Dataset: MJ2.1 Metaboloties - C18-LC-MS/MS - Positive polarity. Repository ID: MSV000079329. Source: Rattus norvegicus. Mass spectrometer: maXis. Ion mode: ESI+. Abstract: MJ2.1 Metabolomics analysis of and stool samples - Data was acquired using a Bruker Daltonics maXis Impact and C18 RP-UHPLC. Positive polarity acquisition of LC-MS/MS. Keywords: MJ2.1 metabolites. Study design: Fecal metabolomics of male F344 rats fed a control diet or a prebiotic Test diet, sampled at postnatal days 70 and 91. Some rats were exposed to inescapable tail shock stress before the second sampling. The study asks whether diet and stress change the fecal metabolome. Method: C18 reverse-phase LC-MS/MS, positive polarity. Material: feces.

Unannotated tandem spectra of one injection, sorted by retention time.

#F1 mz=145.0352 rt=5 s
mass	rel_int
56.9652	50
84.9598	999
85.9633	27
97.0077	58
102.9703	313
120.9808	213
121.9661	63
122.0192	816
138.9914	24

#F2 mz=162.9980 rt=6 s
mass	rel_int
55.9349	48
80.9452	107
84.9598	457
98.9555	40
102.9702	126
105.0334	36
115.9700	27
116.9661	538
120.9808	106
134.0123	35
138.9860	32
139.9821	999
140.0298	191
140.9822	62
143.9966	30

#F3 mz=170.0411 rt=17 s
mass	rel_int
61.0401	23
93.0297	20
96.0682	26
100.0243	29
100.0757	33
101.0194	43
105.0033	24
109.0761	26
118.0351	51
119.0301	558
120.0313	35
128.0192	130
129.0144	41
134.0600	20
136.0453	34
137.0406	381
138.0417	24
146.0298	110
147.0249	999
148.0262	71
152.0706	97
164.0404	25
165.0356	314
166.0368	22
170.0414	26

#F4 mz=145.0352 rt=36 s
mass	rel_int
56.9652	68
72.0809	28
84.9598	993
97.0075	78
102.9702	285
120.9808	206
121.9662	65
122.0192	999
134.0128	25
138.9913	29

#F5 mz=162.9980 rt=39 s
mass	rel_int
56.9653	39
80.9452	138
84.9598	471
98.9557	36
102.9702	146
105.0336	54
115.9698	30
116.9661	519
120.9806	102
134.0124	45
138.9860	43
139.9821	999
140.0299	261
140.9816	56
143.9966	27

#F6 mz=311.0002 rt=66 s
mass	rel_int
56.9654	36
86.0966	60
121.8616	42
178.0179	97
178.1521	44
180.0336	87
196.0285	209
198.0437	191
206.0125	208
211.7526	40
224.0232	999
242.0333	257
271.0080	53
287.9846	762
305.9950	318

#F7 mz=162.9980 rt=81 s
mass	rel_int
80.9451	112
84.9598	402
98.9557	39
102.9703	141
105.0335	182
106.0369	27
116.9661	526
120.9809	81
134.0124	30
135.0078	26
138.9857	36
139.9821	999
140.0298	154
140.9817	58

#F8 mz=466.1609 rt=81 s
mass	rel_int
70.0654	142
72.0810	101
84.9086	73
131.0557	64
156.1666	80
169.0979	143
321.7492	83
466.1625	999

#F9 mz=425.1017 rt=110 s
mass	rel_int
81.9753	37
86.0970	50
131.9273	47
206.0493	908
224.0596	274
232.0276	56
250.0388	449
268.0489	999
269.0525	45
307.0595	75
325.3071	44
355.1332	170
384.2689	47
425.1021	665

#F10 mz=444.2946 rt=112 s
mass	rel_int
72.0811	46
73.0945	31
86.0962	40
117.0284	35
148.8473	34
187.0369	37
218.8289	35
291.1749	39
309.1846	79
327.1951	216
345.2055	65
363.2170	170
381.2275	999

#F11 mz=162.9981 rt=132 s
mass	rel_int
80.9452	116
84.9599	441
98.9555	48
102.9703	120
105.0335	49
115.9701	32
116.9662	529
120.9808	83
134.0125	34
139.9822	999
140.0298	288
140.9827	44
143.9969	31

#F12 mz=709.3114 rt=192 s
mass	rel_int
70.0654	34
72.0809	21
86.0966	35
126.0914	43
166.0858	25
180.0648	26
180.1022	30
289.1523	24
299.1374	73
301.1553	21
316.1747	22
359.1620	148
360.1587	22
361.1772	44
363.1547	45
377.1707	999
378.1745	109
424.2237	86
466.2334	383
467.2381	45
484.2432	219
485.2510	25
486.2594	27
502.2542	846
503.2573	97
591.3192	138
592.3264	23
609.3260	193
610.3247	22
681.0482	21

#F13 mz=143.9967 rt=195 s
mass	rel_int
56.9652	88
62.9294	30
70.0128	44
79.0180	436
84.9598	999
88.0231	380
97.0077	51
97.0283	38
102.9702	312
120.0235	87
120.9807	191
121.9662	130
122.0191	427
134.0126	45
138.9913	33
143.9969	22

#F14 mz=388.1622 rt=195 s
mass	rel_int
83.0856	20
120.0809	23
126.0913	33
138.0910	47
166.0863	125
180.1018	999
181.1053	208
245.1640	48
305.1852	129
306.1877	54
347.1253	29
365.1384	90

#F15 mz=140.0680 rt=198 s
mass	rel_int
56.9652	731
74.0966	574
74.9755	23
85.0761	26
95.0857	23
97.0282	87
97.9914	34
112.0867	34
114.0889	65
116.0019	46
116.9654	147
116.9722	28
140.0681	999

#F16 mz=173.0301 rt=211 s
mass	rel_int
97.0074	30
99.0032	121
107.9504	34
122.0192	587
125.9610	54
130.9662	59
132.0035	166
148.9770	158
149.9401	46
150.0142	999

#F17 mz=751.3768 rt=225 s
mass	rel_int
70.0653	40
72.0810	26
86.0965	34
120.0810	44
126.0917	30
129.1019	24
164.0705	34
180.1015	36
293.2843	26
343.1654	999
344.1707	111
441.1769	446
442.1816	35
484.1840	221
501.2083	198
566.2589	120
609.2648	46
626.2938	483
627.2947	104
687.7748	28

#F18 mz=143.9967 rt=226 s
mass	rel_int
56.9652	172
60.9581	23
62.9294	49
70.0128	88
79.0180	785
84.9598	999
88.0232	722
97.0077	60
97.0284	50
102.9702	306
103.9555	21
116.0020	25
120.0236	83
120.9808	204
121.9661	279
122.0192	477
134.0124	49
138.9915	26
143.9967	23

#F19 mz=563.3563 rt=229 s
mass	rel_int
86.0963	43
140.0683	122
149.1515	19
179.0230	23
183.1771	23
184.9723	25
563.3571	999

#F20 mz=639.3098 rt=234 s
mass	rel_int
50.0742	34
57.9475	31
70.0656	66
82.9093	39
86.0964	37
212.0663	460
224.0659	481
236.8157	39
344.1740	65
345.1539	999
346.1589	84
389.1454	589
462.8098	43
468.2443	65
470.2395	250
491.7418	47
514.2287	655
515.2318	78
639.3156	347

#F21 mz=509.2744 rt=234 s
mass	rel_int
144.0807	280
168.1019	152
180.1019	999
181.1059	48
217.0972	113
293.1848	70
305.1862	76

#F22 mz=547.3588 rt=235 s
mass	rel_int
56.9797	21
84.0809	29
86.0964	44
104.0916	21
148.9273	27
186.9668	22
279.0102	22
361.2361	23
377.0228	28
395.7610	27
447.3094	30
547.3631	999

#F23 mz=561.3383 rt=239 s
mass	rel_int
62.9447	22
86.0965	34
91.0131	28
140.0682	766
141.0711	38
269.1273	27
425.1750	47
525.3025	44
561.3408	999

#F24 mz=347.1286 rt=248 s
mass	rel_int
81.0699	16
83.0856	16
85.0646	18
93.0700	14
95.0853	16
97.0647	26
107.0854	20
109.0646	24
109.1012	16
120.9893	11
121.1012	14
126.0914	14
145.1011	14
157.1011	18
159.1169	12
174.0907	18
175.1995	11
187.1108	14
267.1735	11
269.1899	15
270.1210	23
283.2053	22
284.1374	311
285.1453	15
287.1991	21
299.1241	15
302.1760	14
311.1997	25
316.1277	410
328.2331	16
329.2101	46
347.1290	999

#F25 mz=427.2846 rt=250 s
mass	rel_int
67.0546	105
69.0702	108
81.0700	664
93.0699	245
95.0855	339
101.0601	240
105.0699	98
109.1013	243
113.0963	130
131.0853	124
133.1016	105
135.1171	107
145.1009	128
155.0859	123
157.1014	999
161.1329	93
171.1171	282
183.1172	425
185.1322	360
195.1166	345
197.1325	408
209.1329	415
211.1482	146
213.1648	119
221.1337	91
223.1484	304
228.1826	89
237.1642	321
251.1798	263
354.2525	89
363.2666	146
372.2615	270
381.2812	145
391.2644	97
409.2728	767
410.2767	95

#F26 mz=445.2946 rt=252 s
mass	rel_int
69.0701	117
81.0700	395
83.0856	94
93.0700	237
95.0854	296
105.0695	82
107.0855	201
109.1014	325
113.0960	96
119.0855	189
121.1013	249
133.1012	198
135.1168	81
145.1012	87
147.1167	89
149.1334	89
157.1012	291
159.1171	311
161.1328	107
169.1010	89
171.1165	243
183.1172	226
185.1323	391
197.1318	106
199.1484	94
209.1323	126
211.1484	210
213.1639	222
223.1484	104
251.1779	232
381.2785	334
399.2896	235
409.2731	552
410.2746	119
427.2850	999
445.2999	817

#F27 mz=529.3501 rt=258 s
mass	rel_int
55.0681	26
79.9426	27
95.0860	36
108.8719	39
121.1009	49
123.0798	30
180.1022	68
237.1301	30
275.8533	32
429.2331	42
529.3560	999

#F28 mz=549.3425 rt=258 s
mass	rel_int
140.0680	21
227.1532	26
299.1748	400
300.1826	999
301.1867	92
424.2607	101
425.2676	147
426.2668	31
427.2144	26
445.2239	34
463.2359	96
481.2484	80
499.2595	85
509.2372	30
549.3404	505

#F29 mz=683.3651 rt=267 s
mass	rel_int
69.9833	48
91.1191	45
126.0911	130
145.8555	56
168.1025	109
176.1070	61
178.0864	68
194.1173	710
204.1023	125
212.2480	59
220.0970	376
266.1018	999
303.1700	395
307.8739	56
319.2021	277
345.1810	64
369.3637	62
391.1871	119
534.4088	56

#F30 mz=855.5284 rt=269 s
mass	rel_int
305.3222	20
393.2095	106
411.2200	429
412.2271	24
416.7003	20
429.2307	414
430.2372	26
447.2403	533
448.2451	65
464.2402	21
465.2522	830
466.2534	87
483.2622	999
484.2664	107
488.2703	20
855.5334	159

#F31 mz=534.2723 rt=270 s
mass	rel_int
344.2219	36
362.2323	127
411.2228	152
429.2301	261
430.2350	43
447.2414	625
448.2438	83
465.2518	999
466.2539	122
483.2624	164
488.2706	20
511.2553	40

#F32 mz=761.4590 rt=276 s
mass	rel_int
337.1759	34
353.1725	999
354.1755	82
355.1883	136
429.2610	30
431.2766	259
432.2815	29

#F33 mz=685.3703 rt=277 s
mass	rel_int
67.8819	20
91.9251	29
103.0380	25
169.0616	29
337.1768	404
338.1827	33
353.1717	149
354.1724	36
355.1878	999
356.1915	59
513.0204	27
591.2314	27
665.3126	26

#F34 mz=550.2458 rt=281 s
mass	rel_int
81.0699	31
107.0851	22
140.0680	233
141.0713	26
145.1011	28
159.1170	62
355.2627	59
399.3297	22
407.1682	100
409.1830	123
424.2206	61
426.1878	20
427.1932	415
428.1947	50
444.2018	23
445.2035	999
446.2045	103
462.2058	24
463.2138	184
468.2209	21
481.2227	72
491.2089	53
509.2196	714
510.2228	81
527.2289	100

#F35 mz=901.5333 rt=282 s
mass	rel_int
66.0627	28
95.0854	37
139.9060	32
162.0350	29
301.1297	41
355.2623	112
393.2058	39
411.2192	42
429.2309	175
447.2415	712
448.2442	65
465.2518	999
466.2556	55
483.2631	131
511.2570	71
571.5200	35
855.5280	229
856.5309	54

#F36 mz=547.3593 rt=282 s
mass	rel_int
121.8623	21
140.0682	999
210.9316	24
243.1988	20
304.8572	22
433.3435	24
443.2082	46
498.2044	22
511.3384	40
529.3541	183

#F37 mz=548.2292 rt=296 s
mass	rel_int
50.9507	28
107.9567	34
140.0682	641
159.1173	39
258.8060	40
353.2495	46
371.2624	44
425.1767	60
443.1872	189
460.4635	39
461.1988	999
462.2004	80
479.2083	233
507.2000	168

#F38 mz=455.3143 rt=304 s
mass	rel_int
69.0703	82
81.0700	109
83.0854	60
93.0699	61
95.0855	132
105.0698	62
107.0853	90
109.1009	100
119.0852	82
121.1011	81
123.1165	83
133.1015	106
147.1172	75
149.0961	63
159.1167	66
160.0421	58
185.1324	90
201.1257	65
437.2619	99
455.3168	999

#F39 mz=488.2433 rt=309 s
mass	rel_int
81.0700	27
395.1678	46
407.1662	46
409.1825	102
411.1978	425
412.2014	45
413.1773	29
427.1558	30
428.2032	73
429.2081	718
430.2132	81
447.2191	999
448.2222	149
465.2299	64

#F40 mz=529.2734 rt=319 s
mass	rel_int
255.2110	39
395.1669	21
407.1678	20
409.1821	80
411.1981	604
412.2010	98
424.2055	20
429.2087	999
430.2123	128
446.2124	58
447.2192	320
465.2296	110
470.2354	175
